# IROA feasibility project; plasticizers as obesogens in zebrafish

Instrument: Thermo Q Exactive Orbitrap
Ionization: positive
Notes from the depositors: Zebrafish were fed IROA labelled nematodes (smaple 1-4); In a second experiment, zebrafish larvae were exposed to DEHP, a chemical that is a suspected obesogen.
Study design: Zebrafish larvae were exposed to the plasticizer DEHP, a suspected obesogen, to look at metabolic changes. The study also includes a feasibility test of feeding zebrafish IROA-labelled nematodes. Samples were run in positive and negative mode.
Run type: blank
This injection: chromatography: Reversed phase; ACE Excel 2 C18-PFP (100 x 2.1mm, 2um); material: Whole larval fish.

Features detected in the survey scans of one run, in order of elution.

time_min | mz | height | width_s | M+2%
9.91 | 381.188 | 8.2e4 | 8 | -
9.91 | 123.116 | 4.5e4 | 3 | -
9.91 | 141.127 | 4.2e4 | 7 | -
9.91 | 70.514 | 3.5e4 | 1 | -
9.92 | 425.311 | 4.3e4 | 5 | -
9.93 | 442.336 | 1.1e5 | 5 | -
9.93 | 70.514 | 4.2e4 | 5 | -
9.93 | 447.292 | 4.0e4 | 5 | -
9.94 | 237.109 | 8.1e4 | 2 | -
9.94 | 232.154 | 4.7e4 | 2 | -
9.94 | 93.024 | 3.5e4 | 4 | -
9.94 | 82.019 | 3.7e4 | 10 | -
9.94 | 251.126 | 3.6e4 | 4 | -
9.95 | 327.216 | 6.0e4 | 3 | -
9.95 | 90.507 | 5.3e4 | 1 | -
9.95 | 325.124 | 4.4e4 | 3 | -
9.95 | 255.121 | 4.2e4 | 4 | -
9.96 | 263.161 | 1.3e5 | 3 | -
9.96 | 94.546 | 8.9e4 | 90 | -
9.96 | 223.169 | 2.5e5 | 4 | -
9.96 | 73.532 | 7.1e4 | 5 | -
9.96 | 337.161 | 3.7e4 | 3 | -
9.97 | 205.158 | 7.9e4 | 4 | -
9.97 | 152.016 | 6.2e4 | 6 | -
9.97 | 222.146 | 5.2e4 | 7 | -
9.97 | 102.063 | 7.4e4 | 4 | -
9.97 | 349.140 | 6.2e4 | 2 | -
9.97 | 293.076 | 1.8e5 | 2 | -
9.97 | 90.506 | 5.6e4 | 3 | -
9.97 | 385.183 | 3.7e4 | 2 | -
9.99 | 295.150 | 8.8e4 | 3 | -
9.99 | 133.101 | 6.0e4 | 22 | -
10.00 | 108.518 | 4.0e4 | 1 | -
10.00 | 151.112 | 1.7e5 | 24 | -
10.00 | 159.531 | 9.8e4 | 3 | -
10.00 | 154.028 | 4.9e4 | 3 | -
10.00 | 201.570 | 3.5e4 | 3 | -
10.01 | 172.057 | 2.1e5 | 3 | -
10.01 | 601.209 | 1.7e5 | 2 | -
10.01 | 361.105 | 1.7e5 | 3 | -
10.01 | 141.518 | 1.5e5 | 3 | -
10.01 | 118.065 | 1.2e5 | 2 | -
10.01 | 401.101 | 1.2e5 | 2 | -
10.01 | 346.069 | 1.2e5 | 2 | -
10.01 | 113.036 | 1.0e5 | 4 | -
10.01 | 413.639 | 9.6e4 | 2 | -
10.01 | 221.093 | 9.1e4 | 2 | -
10.01 | 366.085 | 8.3e4 | 3 | -
10.01 | 200.164 | 8.2e4 | 7 | -
10.01 | 501.156 | 8.2e4 | 2 | -
10.01 | 379.117 | 5.9e4 | 3 | -
10.01 | 165.550 | 5.6e4 | 3 | -
10.01 | 168.535 | 4.7e4 | 2 | -
10.01 | 266.032 | 4.3e4 | 1 | -
10.01 | 84.057 | 4.2e4 | 3 | -
10.01 | 239.164 | 4.0e4 | 3 | -
10.01 | 182.544 | 3.8e4 | 3 | -
10.01 | 623.188 | 3.7e4 | 2 | -
10.01 | 111.541 | 3.0e5 | 4 | -
10.01 | 107.049 | 2.3e5 | 2 | -
10.01 | 305.044 | 2.1e5 | 3 | -
10.01 | 160.550 | 1.8e5 | 2 | -
10.01 | 357.575 | 1.6e5 | 2 | -
10.01 | 132.512 | 1.5e5 | 2 | -
10.01 | 91.054 | 1.5e5 | 2 | -
10.01 | 320.088 | 1.3e5 | 2 | -
10.01 | 208.060 | 1.3e5 | 2 | -
10.01 | 273.075 | 1.1e5 | 2 | -
10.01 | 121.065 | 1.0e5 | 2 | -
10.01 | 629.204 | 8.1e4 | 2 | -
10.01 | 582.234 | 8.0e4 | 1 | -
10.01 | 120.056 | 7.3e4 | 4 | -
10.01 | 883.330 | 7.0e4 | 2 | -
10.01 | 152.036 | 6.9e4 | 2 | -
10.01 | 441.671 | 6.6e4 | 2 | -
10.01 | 445.091 | 5.7e4 | 2 | -
10.01 | 221.568 | 5.7e4 | 1 | -
10.01 | 261.055 | 4.8e4 | 2 | -
10.01 | 377.078 | 4.2e4 | 2 | -
10.01 | 153.540 | 3.9e4 | 2 | -
10.01 | 109.065 | 3.9e4 | 4 | -
10.01 | 343.126 | 3.6e4 | 1 | -
10.01 | 131.031 | 2.0e5 | 3 | -
10.01 | 248.052 | 2.0e5 | 2 | -
10.01 | 201.055 | 1.8e5 | 2 | -
10.01 | 326.096 | 1.5e5 | 2 | -
10.01 | 585.240 | 1.4e5 | 2 | -
10.01 | 882.337 | 1.3e5 | 2 | -
10.01 | 385.606 | 1.3e5 | 2 | -
10.01 | 140.538 | 9.7e4 | 2 | -
10.01 | 194.052 | 9.6e4 | 3 | -
10.01 | 77.038 | 9.5e4 | 2 | -
10.01 | 108.536 | 7.7e4 | 3 | -
10.01 | 563.259 | 5.5e4 | 2 | -
10.01 | 489.080 | 5.3e4 | 1 | -
10.01 | 164.047 | 5.1e4 | 3 | -
10.01 | 140.528 | 4.6e4 | 2 | -
10.01 | 313.175 | 4.4e4 | 2 | -
10.01 | 160.530 | 4.4e4 | 2 | -
10.01 | 137.060 | 4.3e4 | 3 | -
